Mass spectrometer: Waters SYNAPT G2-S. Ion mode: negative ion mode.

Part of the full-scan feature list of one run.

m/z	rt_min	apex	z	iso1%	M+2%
172.061	1.24	2.4e3	-	-	-
189.087	1.24	1.5e3	-	-	-
230.066	1.24	1.2e3	-	-	-
195.051	1.24	9.7e2	-	-	-
365.157	1.24	7.3e2	-	-	-
212.057	1.24	6.2e2	-	-	-
355.067	1.24	5.0e2	-	-	-
276.109	1.24	4.0e2	-	-	-
426.069	1.24	3.9e2	-	-	-
241.084	1.24	3.8e2	-	-	-
158.925	1.24	3.8e2	-	-	-
176.083	1.24	3.6e2	-	-	-
167.035	1.25	4.9e3	1	8	-
165.022	1.25	3.9e3	-	-	-
184.061	1.25	2.7e3	-	-	-
277.002	1.25	2.6e3	-	-	-
362.050	1.25	2.5e3	-	-	-
191.056	1.25	2.0e3	-	-	-
217.989	1.25	1.4e3	-	-	-
148.973	1.25	1.1e3	-	-	-
145.050	1.25	5.1e2	-	-	-
663.128	1.25	4.6e2	-	-	-
203.019	1.25	4.5e2	-	-	-
260.078	1.25	4.4e2	-	-	-
282.063	1.25	3.7e2	-	-	-
137.024	1.25	3.5e2	-	-	-
201.038	1.25	3.0e2	-	-	-
649.152	1.27	4.2e3	-	-	-
320.936	1.27	3.7e3	1	10	-
202.072	1.27	3.3e3	-	-	-
117.055	1.27	3.1e3	-	-	-
336.910	1.27	3.0e3	-	-	-
101.024	1.27	2.2e3	-	-	-
470.095	1.27	1.4e3	-	-	-
298.954	1.27	1.3e3	-	-	-
139.040	1.27	1.3e3	-	-	-
183.028	1.27	1.2e3	-	-	-
343.067	1.27	1.2e3	-	-	-
323.098	1.27	8.5e2	-	-	-
259.093	1.27	7.8e2	-	-	-
136.040	1.27	7.7e2	-	-	-
124.016	1.27	6.0e2	-	-	-
140.072	1.27	5.5e2	-	-	-
435.079	1.27	5.4e2	-	-	-
287.086	1.27	3.3e2	-	-	-
234.008	1.29	5.2e3	-	-	-
481.069	1.29	3.2e3	-	-	-
231.992	1.29	3.1e3	-	-	-
243.098	1.29	2.7e3	-	-	-
657.098	1.29	2.7e3	-	-	-
147.066	1.29	1.5e3	-	-	-
134.047	1.29	1.5e3	-	-	-
308.099	1.29	1.3e3	-	-	-
614.243	1.29	9.8e2	-	-	-
133.050	1.29	7.5e2	-	-	-
284.076	1.29	6.6e2	-	-	-
383.119	1.32	2.2e3	-	-	-
281.028	1.32	2.2e3	-	-	-
263.023	1.32	2.1e3	-	-	-
258.991	1.32	1.9e3	-	-	-
232.028	1.32	1.7e3	-	-	-
303.029	1.32	1.6e3	-	-	-
179.035	1.32	1.4e3	-	-	-
369.008	1.32	9.9e2	-	-	-
471.926	1.32	8.6e2	-	-	-
186.077	1.33	3.1e3	1	10	-
250.039	1.33	2.8e3	-	-	-
343.915	1.33	6.3e2	-	-	-
108.045	1.35	3.6e3	-	-	-
141.019	1.35	3.5e3	-	-	-
283.068	1.35	2.2e3	-	-	-
142.087	1.35	1.3e3	-	-	-
248.971	1.35	1.3e3	-	-	-
402.074	1.35	7.8e2	-	-	-
169.014	1.35	7.0e2	-	-	-
324.930	1.35	6.9e2	-	-	-
114.092	1.35	6.3e2	-	-	-
514.071	1.35	6.0e2	-	-	-
226.988	1.35	3.6e2	-	-	-
203.056	1.35	3.4e2	-	-	-
252.055	1.37	3.9e3	-	-	-
547.096	1.37	4.6e2	-	-	-
402.048	1.37	4.0e2	-	-	-
530.064	1.37	3.1e2	-	-	-
155.035	1.39	1.2e3	-	-	-
351.057	1.39	3.6e2	-	-	-
269.125	1.39	2.7e2	-	-	-
358.078	1.40	4.3e3	1	19	-
230.013	1.40	1.7e3	-	-	-
663.130	1.40	1.5e3	1	42	-
213.088	1.40	1.2e3	-	-	-
301.103	1.40	9.2e2	-	-	-
281.991	1.40	8.9e2	-	-	-
351.038	1.40	7.9e2	-	-	-
281.088	1.40	6.0e2	-	-	-
291.018	1.40	3.8e2	-	-	-
427.058	1.40	3.3e2	-	-	-
515.067	1.40	3.1e2	-	-	-
144.066	1.42	3.7e3	-	-	-
326.052	1.42	2.9e3	-	-	-
493.084	1.42	2.2e3	-	-	-
432.126	1.42	1.4e3	-	-	-
100.076	1.42	7.7e2	-	-	-
174.013	1.42	5.6e2	-	-	-
339.056	1.42	4.1e2	-	-	-
263.023	1.44	5.2e3	-	-	-
417.010	1.44	5.1e3	-	-	-
200.092	1.44	3.6e3	-	-	-
432.985	1.44	3.3e3	-	-	-
278.070	1.44	1.1e3	-	-	-
338.052	1.44	9.6e2	-	-	-
341.109	1.44	7.4e2	-	-	-
251.069	1.44	5.7e2	-	-	-
238.075	1.44	5.7e2	-	-	-
342.084	1.44	4.8e2	-	-	-
213.125	1.44	4.6e2	-	-	-
202.108	1.44	3.8e2	-	-	-
377.087	1.44	3.6e2	-	-	-
120.045	1.44	2.6e2	-	-	-
424.037	1.45	3.1e3	-	-	-
170.046	1.45	3.1e3	-	-	-
340.067	1.45	2.3e3	-	-	-
375.130	1.45	2.2e3	-	-	-
241.082	1.45	1.9e3	-	-	-
126.056	1.45	1.7e3	-	-	-
250.039	1.45	1.6e3	-	-	-
210.038	1.45	1.4e3	-	-	-
172.097	1.45	1.3e3	-	-	-
262.075	1.45	1.2e3	-	-	-
259.094	1.45	1.1e3	-	-	-
188.055	1.45	1.0e3	-	-	-
327.131	1.45	9.8e2	-	-	-
226.012	1.45	8.9e2	-	-	-
345.142	1.45	8.5e2	-	-	-
332.088	1.45	3.5e2	-	-	-
116.035	1.47	4.4e3	-	-	-
205.071	1.47	2.6e3	-	-	-
409.126	1.47	2.2e3	-	-	-
296.081	1.47	2.2e3	-	-	-
232.028	1.47	1.3e3	-	-	-
398.146	1.47	1.2e3	-	-	-
387.094	1.47	9.9e2	-	-	-
242.065	1.47	5.5e2	-	-	-
254.990	1.47	4.6e2	-	-	-
188.002	1.50	5.1e3	-	-	-
485.091	1.50	3.2e3	-	-	-
519.100	1.50	2.5e3	-	-	-
501.065	1.50	2.5e3	-	-	-
299.076	1.50	2.2e3	-	-	-
313.057	1.50	1.7e3	-	-	-
206.977	1.50	1.5e3	-	-	-
286.093	1.50	1.3e3	-	-	-
340.050	1.50	9.5e2	-	-	-
254.992	1.50	8.6e2	-	-	-
123.008	1.50	7.5e2	-	-	-
201.087	1.50	7.4e2	-	-	-
517.040	1.50	5.7e2	-	-	-
353.109	1.50	4.0e2	-	-	-
246.002	1.50	2.8e2	-	-	-
213.088	1.52	4.8e3	-	-	-
379.033	1.52	4.4e3	-	-	-
289.056	1.52	4.0e3	-	-	-
145.098	1.52	2.0e3	-	-	-
248.024	1.52	8.8e2	-	-	-
345.129	1.52	8.5e2	-	-	-
369.138	1.52	6.4e2	-	-	-
279.017	1.52	5.8e2	-	-	-
171.078	1.52	4.3e2	-	-	-
203.997	1.53	4.5e3	-	-	-
251.113	1.53	2.6e3	-	-	-
470.093	1.53	1.8e3	-	-	-
171.066	1.53	1.8e3	-	-	-
266.033	1.53	1.5e3	-	-	-
208.989	1.53	7.3e2	-	-	-
203.055	1.53	7.0e2	-	-	-
234.008	1.53	4.8e2	-	-	-
165.019	1.53	4.2e2	-	-	-
200.953	1.53	3.5e2	-	-	-
212.056	1.53	3.2e2	-	-	-
552.166	1.53	3.0e2	-	-	-
260.023	1.53	2.8e2	-	-	-
296.947	1.55	4.4e3	-	-	-
280.973	1.55	4.4e3	-	-	-
454.193	1.55	4.2e3	1	25	-
297.119	1.55	4.1e3	-	-	-
187.007	1.55	3.3e3	-	-	-
215.002	1.55	3.2e3	1	12	-
192.981	1.55	3.1e3	-	-	-
172.061	1.55	2.1e3	-	-	-
227.056	1.55	1.9e3	-	-	-
186.077	1.55	1.7e3	-	-	-
389.108	1.55	1.5e3	-	-	-
135.045	1.55	1.4e3	-	-	-
331.097	1.55	1.2e3	-	-	-
287.090	1.55	1.2e3	-	-	-
224.963	1.55	1.1e3	-	-	-
145.050	1.55	1.0e3	-	-	-
274.130	1.55	8.2e2	-	-	-
300.119	1.55	7.7e2	-	-	-
200.986	1.55	7.0e2	-	-	-
477.085	1.55	6.7e2	-	-	-
341.147	1.55	6.6e2	-	-	-
298.945	1.55	6.2e2	-	-	-
276.018	1.55	6.2e2	-	-	-
125.060	1.55	4.3e2	-	-	-
309.118	1.57	4.6e3	1	15	-
162.022	1.57	4.6e3	1	8	-
440.083	1.57	1.9e3	-	-	-
354.083	1.57	1.6e3	-	-	-
293.033	1.57	1.6e3	-	-	-
273.061	1.57	1.4e3	-	-	-
557.221	1.57	9.8e2	-	-	-
128.071	1.57	8.9e2	-	-	-
351.093	1.57	7.0e2	-	-	-
335.040	1.57	4.5e2	-	-	-
290.031	1.57	4.2e2	-	-	-
220.976	1.59	3.8e3	-	-	-
116.071	1.59	2.3e3	-	-	-
574.094	1.59	2.0e3	-	-	-
243.050	1.59	8.9e2	-	-	-
278.033	1.59	4.6e2	-	-	-
160.061	1.60	4.1e3	-	-	-
244.082	1.60	3.3e3	-	-	-
158.082	1.60	2.7e3	-	-	-
184.061	1.60	2.5e3	-	-	-
140.071	1.60	2.2e3	-	-	-
141.019	1.60	1.1e3	-	-	-
323.098	1.60	7.6e2	-	-	-
412.985	1.60	4.5e2	-	-	-
309.077	1.60	3.3e2	-	-	-
267.073	1.62	3.8e3	-	-	-
211.071	1.62	3.7e3	-	-	-
160.040	1.62	2.5e3	-	-	-
424.086	1.62	2.1e3	-	-	-
232.082	1.62	1.8e3	-	-	-
307.991	1.62	1.3e3	-	-	-
497.114	1.62	1.2e3	-	-	-
418.128	1.62	1.1e3	-	-	-
410.071	1.62	9.2e2	-	-	-
285.109	1.62	8.1e2	-	-	-
127.039	1.62	6.1e2	-	-	-
315.118	1.62	4.3e2	-	-	-
253.082	1.64	5.3e3	-	-	-
139.040	1.64	5.1e3	-	-	-
291.018	1.64	2.9e3	-	-	-
452.084	1.64	2.3e3	-	-	-
320.091	1.64	1.9e3	-	-	-
302.080	1.64	1.9e3	-	-	-
642.132	1.64	1.9e3	-	-	-
204.087	1.64	1.8e3	-	-	-
234.992	1.64	1.8e3	-	-	-
121.030	1.64	1.7e3	-	-	-
213.088	1.64	1.4e3	-	-	-
311.126	1.64	1.3e3	-	-	-
239.067	1.64	1.0e3	-	-	-
179.055	1.64	8.7e2	-	-	-
512.065	1.64	7.5e2	-	-	-
196.062	1.64	5.0e2	-	-	-
621.128	1.64	3.3e2	-	-	-
250.075	1.65	4.3e3	-	-	-
305.044	1.65	4.1e3	-	-	-
143.035	1.65	3.5e3	-	-	-
329.051	1.65	3.5e3	-	-	-
279.017	1.65	2.4e3	-	-	-
120.012	1.65	2.1e3	-	-	-
243.045	1.65	1.8e3	-	-	-
321.076	1.65	1.8e3	-	-	-
289.140	1.65	1.6e3	-	-	-
197.045	1.65	1.5e3	-	-	-
340.069	1.65	1.4e3	-	-	-
216.088	1.65	1.3e3	-	-	-
335.099	1.65	1.1e3	-	-	-
653.155	1.65	1.0e3	-	-	-
200.056	1.65	1.0e3	-	-	-
299.125	1.65	9.6e2	-	-	-
233.102	1.65	7.9e2	-	-	-
187.025	1.65	7.5e2	-	-	-
403.087	1.65	6.8e2	-	-	-
437.083	1.65	5.9e2	-	-	-
306.118	1.65	5.6e2	-	-	-
301.093	1.68	4.0e3	-	-	-
273.061	1.68	3.5e3	-	-	-
213.040	1.68	2.0e3	-	-	-
321.029	1.68	1.3e3	-	-	-
219.051	1.68	1.2e3	-	-	-
286.093	1.68	9.8e2	-	-	-
275.072	1.68	9.0e2	-	-	-
146.082	1.68	7.9e2	-	-	-
663.130	1.68	7.2e2	-	-	-
201.041	1.68	6.6e2	-	-	-
304.103	1.68	4.1e2	-	-	-
521.110	1.68	4.0e2	-	-	-
296.100	1.70	4.3e3	1	14	-
115.040	1.70	4.1e3	-	-	-
419.119	1.70	3.2e3	-	-	-
288.018	1.70	2.7e3	-	-	-
415.088	1.70	2.3e3	-	-	-
377.108	1.70	1.5e3	-	-	-
145.014	1.70	1.3e3	-	-	-
353.108	1.70	1.1e3	-	-	-
425.035	1.70	8.0e2	-	-	-
242.067	1.70	7.3e2	-	-	-
123.008	1.70	5.2e2	-	-	-
409.045	1.72	5.3e3	-	-	-
252.087	1.72	4.4e3	-	-	-
230.012	1.72	4.2e3	-	-	-
214.072	1.72	3.8e3	-	-	-
243.135	1.72	3.6e3	-	-	-
491.104	1.72	3.2e3	-	-	-
293.088	1.72	3.2e3	-	-	-
248.971	1.72	2.9e3	-	-	-
129.055	1.72	2.7e3	-	-	-
227.067	1.72	2.1e3	-	-	-
260.023	1.72	1.8e3	-	-	-
169.014	1.72	1.6e3	-	-	-
319.150	1.72	1.3e3	-	-	-
284.125	1.72	1.2e3	-	-	-
380.099	1.72	1.0e3	-	-	-
111.045	1.72	7.9e2	-	-	-
394.079	1.72	6.2e2	-	-	-
142.051	1.73	4.8e3	-	-	-
173.009	1.73	3.1e3	-	-	-
245.114	1.73	2.9e3	-	-	-
566.258	1.73	2.9e3	-	-	-
246.007	1.73	2.7e3	-	-	-
339.074	1.73	2.0e3	-	-	-
246.098	1.73	1.9e3	-	-	-
347.093	1.73	1.7e3	-	-	-
271.990	1.73	1.6e3	1	28	-
641.077	1.73	1.4e3	-	-	-
351.129	1.73	1.4e3	-	-	-
187.061	1.73	1.4e3	-	-	-
535.128	1.73	1.0e3	-	-	-
287.089	1.73	9.5e2	-	-	-
348.088	1.73	9.5e2	-	-	-
287.034	1.73	8.9e2	-	-	-
217.072	1.73	7.6e2	-	-	-
155.035	1.73	7.5e2	-	-	-
276.017	1.73	6.2e2	-	-	-
166.051	1.73	6.0e2	-	-	-
277.084	1.75	4.5e3	1	14	-
294.065	1.75	4.2e3	-	-	-
306.065	1.75	3.7e3	-	-	-
425.076	1.75	3.6e3	-	-	-
151.040	1.75	3.6e3	-	-	-
347.146	1.75	3.6e3	-	-	-
103.003	1.75	3.2e3	-	-	-
265.083	1.75	2.8e3	-	-	-
320.081	1.75	2.4e3	-	-	-
129.019	1.75	2.3e3	-	-	-
265.003	1.75	2.1e3	-	-	-
241.045	1.75	2.0e3	-	-	-
117.019	1.75	1.9e3	-	-	-
157.014	1.75	1.9e3	-	-	-
331.103	1.75	1.6e3	-	-	-
169.050	1.75	1.5e3	-	-	-
288.109	1.75	1.3e3	-	-	-
115.003	1.75	8.9e2	-	-	-
292.050	1.75	8.1e2	-	-	-
147.030	1.75	6.8e2	-	-	-
162.023	1.77	5.0e3	-	-	-
466.059	1.77	4.8e3	-	-	-
276.055	1.77	4.2e3	-	-	-
317.135	1.77	4.1e3	-	-	-
341.089	1.77	3.9e3	-	-	-
345.082	1.77	3.6e3	-	-	-
232.028	1.77	3.4e3	-	-	-
141.019	1.77	3.2e3	-	-	-
218.013	1.77	2.3e3	-	-	-
373.114	1.77	2.0e3	-	-	-
258.007	1.77	2.0e3	-	-	-
435.024	1.77	2.0e3	-	-	-
243.992	1.77	1.6e3	-	-	-
222.973	1.77	1.5e3	-	-	-
437.040	1.77	1.5e3	-	-	-
262.039	1.77	1.3e3	-	-	-
261.055	1.77	1.3e3	-	-	-
349.113	1.77	1.2e3	-	-	-
393.049	1.77	9.3e2	-	-	-
445.098	1.77	8.9e2	-	-	-
363.090	1.77	5.4e2	-	-	-
359.062	1.79	4.9e3	-	-	-
101.024	1.79	4.5e3	-	-	-
329.087	1.79	3.8e3	-	-	-
605.137	1.79	2.8e3	-	-	-
178.984	1.79	2.4e3	-	-	-
323.135	1.79	2.1e3	-	-	-
383.101	1.79	2.0e3	-	-	-
319.060	1.79	1.8e3	-	-	-
150.056	1.79	1.7e3	-	-	-
343.104	1.79	1.6e3	-	-	-
198.077	1.79	1.4e3	-	-	-
200.092	1.79	1.3e3	-	-	-
283.130	1.79	1.3e3	-	-	-
429.103	1.79	1.3e3	-	-	-
195.032	1.79	1.2e3	-	-	-
275.072	1.79	1.1e3	-	-	-
411.057	1.79	1.0e3	-	-	-
257.066	1.79	9.4e2	-	-	-
179.035	1.80	5.1e3	-	-	-
